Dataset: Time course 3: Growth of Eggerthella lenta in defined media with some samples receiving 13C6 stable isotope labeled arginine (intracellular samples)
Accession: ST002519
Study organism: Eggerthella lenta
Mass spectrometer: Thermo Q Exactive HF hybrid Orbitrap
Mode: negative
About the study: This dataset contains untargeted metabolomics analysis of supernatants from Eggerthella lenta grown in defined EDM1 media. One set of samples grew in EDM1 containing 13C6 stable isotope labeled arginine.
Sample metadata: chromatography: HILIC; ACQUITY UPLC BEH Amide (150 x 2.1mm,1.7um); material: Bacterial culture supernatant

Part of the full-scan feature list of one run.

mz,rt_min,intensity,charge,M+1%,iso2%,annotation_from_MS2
258.979,8.23,1.7e6,1,12,2,
175.072,8.23,1.2e6,1,8,-,C6H11N2O4-
200.974,8.23,5.7e5,-,-,-,
203.029,8.24,7.9e5,1,5,-,
229.937,8.24,5.5e5,1,6,15,
233.930,8.24,3.0e5,-,-,-,
232.932,8.25,9.6e5,1,22,-,
118.051,8.27,1.5e7,-,-,-,C4H9NO3 [M-H]-
100.934,8.27,2.1e6,-,-,-,
99.926,8.27,3.3e5,-,-,-,
91.004,8.28,3.0e6,-,-,-,
112.986,8.29,9.2e5,-,-,-,
194.906,8.31,2.5e5,-,-,-,
173.093,8.33,1.1e6,1,7,-,N-Alpha-Acetyl-Ornithine; C7H14N2O3 [M-H]-
116.035,8.34,6.6e5,-,-,-,
105.019,8.37,2.5e5,-,-,-,C3H5O4-
61.988,8.38,1.3e6,-,-,-,
116.921,8.39,3.0e5,-,-,-,
134.895,8.40,2.8e5,-,-,-,
325.017,8.42,8.3e5,1,9,8,C9H13N2O7S2-
146.966,8.45,1.2e6,-,-,-,
112.986,8.49,9.8e5,-,-,-,
164.039,8.50,2.5e5,-,-,-,
116.035,8.51,6.4e5,-,-,-,
145.062,8.53,6.5e6,1,5,1,
61.988,8.53,9.4e5,-,-,-,
173.926,8.53,6.7e5,-,-,-,
216.110,8.53,3.3e5,1,9,-,C7H14N5O3-
105.019,8.53,3.1e5,-,-,-,C3H5O4-
230.040,8.53,2.7e5,1,6,-,
213.049,8.54,4.0e5,1,5,-,
167.980,8.57,4.1e5,-,-,-,C3H6NO3S2-
74.025,8.57,3.0e5,-,-,-,
343.995,8.60,1.3e6,1,12,2,
175.018,8.60,1.1e6,1,5,4,
261.990,8.60,3.2e5,-,-,-,
104.035,8.61,4.7e7,1,0,1,C3H6NO3-
231.060,8.61,1.6e6,1,6,-,
105.039,8.61,1.6e6,1,1,-,
74.025,8.61,1.2e6,1,2,-,
209.078,8.61,3.5e5,-,-,-,
273.990,8.61,3.4e5,1,10,-,
217.064,8.61,3.3e5,-,-,-,
175.072,8.61,3.2e5,1,9,-,
91.004,8.62,3.1e6,-,-,-,
61.988,8.62,2.2e6,-,-,-,
244.963,8.62,1.1e6,-,-,-,
172.023,8.62,6.0e5,1,6,-,
96.970,8.62,3.6e5,-,-,-,
309.003,8.62,3.1e5,1,9,26,
147.030,8.62,2.6e5,-,-,-,
117.019,8.63,7.7e5,-,-,-,
189.013,8.65,8.1e5,1,4,-,
186.958,8.65,4.0e5,-,-,-,
116.929,8.66,1.7e6,-,-,-,
61.988,8.66,1.3e6,-,-,-,
128.035,8.66,7.6e5,-,-,-,
115.921,8.67,2.1e6,-,-,-,
146.966,8.67,1.3e6,-,-,-,
61.988,8.70,1.0e6,-,-,-,
91.004,8.71,2.5e6,-,-,-,
146.046,8.72,4.9e5,1,6,-,C5H8NO4-
173.926,8.73,7.8e5,-,-,-,
174.088,8.77,3.1e8,1,7,1,C6H12N3O3-
131.083,8.77,1.4e8,1,5,-,C5H11N2O2-
349.185,8.77,7.0e7,1,13,2,C12H25N6O6-
175.086,8.77,3.2e6,1,6,-,
157.062,8.77,2.1e6,1,8,-,C6H9N2O3-
135.030,8.77,1.7e6,-,-,-,Threonic acid; C4H8O5 [M-H]-
132.080,8.77,1.0e6,-,-,-,
87.297,8.77,6.9e5,-,-,-,
87.298,8.77,5.0e5,-,-,-,
117.019,8.78,8.6e5,-,-,-,
274.014,8.78,6.1e5,1,11,-,
212.013,8.78,5.9e5,-,-,-,
132.923,8.78,4.9e5,-,-,-,
220.094,8.78,3.2e5,-,-,-,
202.929,8.78,2.8e5,-,-,-,
230.024,8.78,2.5e5,-,-,-,
174.044,8.81,1.2e6,-,-,-,
100.934,8.82,1.6e6,-,-,-,
165.041,8.82,4.4e5,-,-,-,C5H9O6-
116.035,8.83,6.9e5,-,-,-,
232.932,8.83,3.4e5,-,-,-,
117.019,8.86,9.4e5,-,-,-,
237.084,8.86,9.4e5,1,7,-,
173.926,8.86,8.2e5,-,-,-,
118.051,8.86,8.1e5,-,-,-,
128.035,8.86,8.0e5,-,-,-,
371.166,8.86,7.8e5,1,13,-,
112.986,8.86,7.3e5,-,-,-,
361.022,8.86,3.3e5,1,15,-,
272.066,8.87,2.6e5,-,-,-,
116.929,8.88,1.1e6,-,-,-,
116.035,8.90,6.8e5,-,-,-,
104.035,8.91,2.9e5,-,-,-,C3H7NO3 [M-H]-
112.986,8.94,7.6e5,-,-,-,
115.921,8.99,2.2e6,-,-,-,
242.076,8.99,3.1e5,1,10,-,
112.986,9.00,8.6e5,-,-,-,
116.921,9.04,2.5e5,1,6,-,
115.921,9.07,2.3e6,1,11,1,
116.929,9.07,1.5e6,1,0,3,
61.988,9.09,1.2e6,-,-,-,
146.966,9.09,7.5e5,-,-,-,
96.970,9.10,3.0e5,-,-,-,
112.986,9.11,8.6e5,-,-,-,
350.049,9.14,4.8e5,1,12,8,
61.988,9.15,8.6e5,-,-,-,
78.959,9.22,7.0e6,-,-,-,
96.970,9.24,7.7e7,1,0,1,
194.947,9.24,3.2e7,1,0,2,
292.924,9.24,1.2e7,-,-,-,
176.936,9.24,1.0e7,1,0,1,
390.901,9.24,2.1e6,-,-,-,
142.975,9.24,1.1e6,-,-,-,
128.035,9.24,8.6e5,-,-,-,
294.928,9.24,2.6e5,-,-,-,
91.004,9.25,3.1e6,-,-,-,
116.035,9.25,7.5e5,-,-,-,C4H6NO3-
78.959,9.26,8.5e6,-,-,-,
488.878,9.28,5.4e5,-,-,-,
196.895,9.30,3.8e6,-,-,-,
197.895,9.30,3.9e5,-,-,-,
412.883,9.30,3.7e5,-,-,-,
178.884,9.30,3.5e5,-,-,-,
508.995,9.30,2.7e5,1,12,-,
91.004,9.33,2.9e6,-,-,-,
96.961,9.33,2.9e5,-,-,-,
96.988,9.34,4.8e5,-,-,-,
117.019,9.35,9.2e5,-,-,-,
128.035,9.35,8.3e5,-,-,-,
116.035,9.38,6.5e5,-,-,-,
100.934,9.38,3.0e5,-,-,-,
252.039,9.41,4.1e5,-,-,-,C6H11N3O6P-
467.035,9.41,3.1e5,-,-,-,
96.970,9.42,1.2e7,-,-,-,
154.062,9.43,1.4e7,1,7,1,histidine; C6H9N3O2 [M-H]-
100.934,9.43,5.9e5,-,-,-,
445.194,9.43,4.1e5,1,16,-,
309.132,9.43,3.0e5,-,-,-,
173.104,9.44,5.6e7,1,7,-,C6H13N4O2-
131.083,9.44,4.6e6,1,5,-,C5H11N2O2-
271.082,9.44,1.4e6,1,7,-,
347.216,9.44,1.3e6,1,12,-,C12H27N8O4-
174.102,9.44,7.6e5,1,7,-,
393.222,9.44,5.6e5,1,17,-,
61.988,9.44,5.3e5,-,-,-,
156.078,9.44,4.9e5,1,9,-,
619.306,9.44,4.0e5,1,18,5,
219.110,9.44,3.0e5,-,-,-,
567.334,9.44,2.8e5,1,31,-,
78.959,9.45,1.0e6,-,-,-,
117.019,9.45,9.0e5,-,-,-,
116.929,9.45,7.2e5,-,-,-,
128.036,9.49,5.4e5,-,-,-,
187.942,9.50,3.7e5,-,-,-,
231.932,9.51,2.1e6,-,-,-,
467.036,9.51,2.7e5,1,6,-,
131.083,9.52,3.5e5,-,-,-,
115.921,9.54,9.5e5,-,-,-,
116.035,9.54,5.2e5,-,-,-,
61.988,9.55,1.0e6,-,-,-,
154.062,9.57,5.2e6,1,6,-,histidine; C6H9N3O2 [M-H]-
194.947,9.57,1.9e6,-,-,-,
78.959,9.57,8.5e5,-,-,-,
112.986,9.57,6.0e5,-,-,-,
176.936,9.57,5.9e5,-,-,-,
174.088,9.57,5.8e5,1,8,-,
145.098,9.57,3.4e5,1,7,-,
131.083,9.58,7.2e6,1,5,-,
118.051,9.58,4.7e5,-,-,-,
292.924,9.59,4.2e5,-,-,-,
318.016,9.59,3.5e5,1,15,6,
135.030,9.61,1.1e6,1,5,-,Threonic acid; C4H8O5 [M-H]-
216.929,9.61,2.8e5,-,-,-,
61.988,9.62,1.2e6,-,-,-,
165.041,9.62,3.3e5,1,6,-,
116.929,9.63,1.4e6,-,-,-,
280.043,9.64,1.8e6,1,8,10,C8H14N3O4S2-
61.988,9.67,1.1e6,-,-,-,
118.051,9.68,4.4e5,-,-,-,
118.051,9.79,4.1e5,-,-,-,
112.937,9.82,6.4e5,-,-,-,
78.959,9.84,3.5e5,-,-,-,
115.921,9.86,1.3e6,-,-,-,
196.895,9.86,1.1e6,-,-,-,
112.986,9.86,6.4e5,-,-,-,
91.004,9.87,2.9e6,-,-,-,
116.035,9.87,7.2e5,-,-,-,
120.012,9.88,3.4e5,1,7,7,
89.025,9.88,2.5e5,-,-,-,
239.017,9.89,2.0e7,1,6,9,
336.994,9.89,1.2e6,1,6,10,
338.942,9.89,2.8e5,1,14,14,
479.041,9.89,2.6e5,-,-,-,
112.986,9.92,4.6e5,-,-,-,
100.934,9.93,1.1e6,-,-,-,
336.984,9.93,8.3e5,-,-,-,
96.960,9.94,2.6e7,-,-,-,
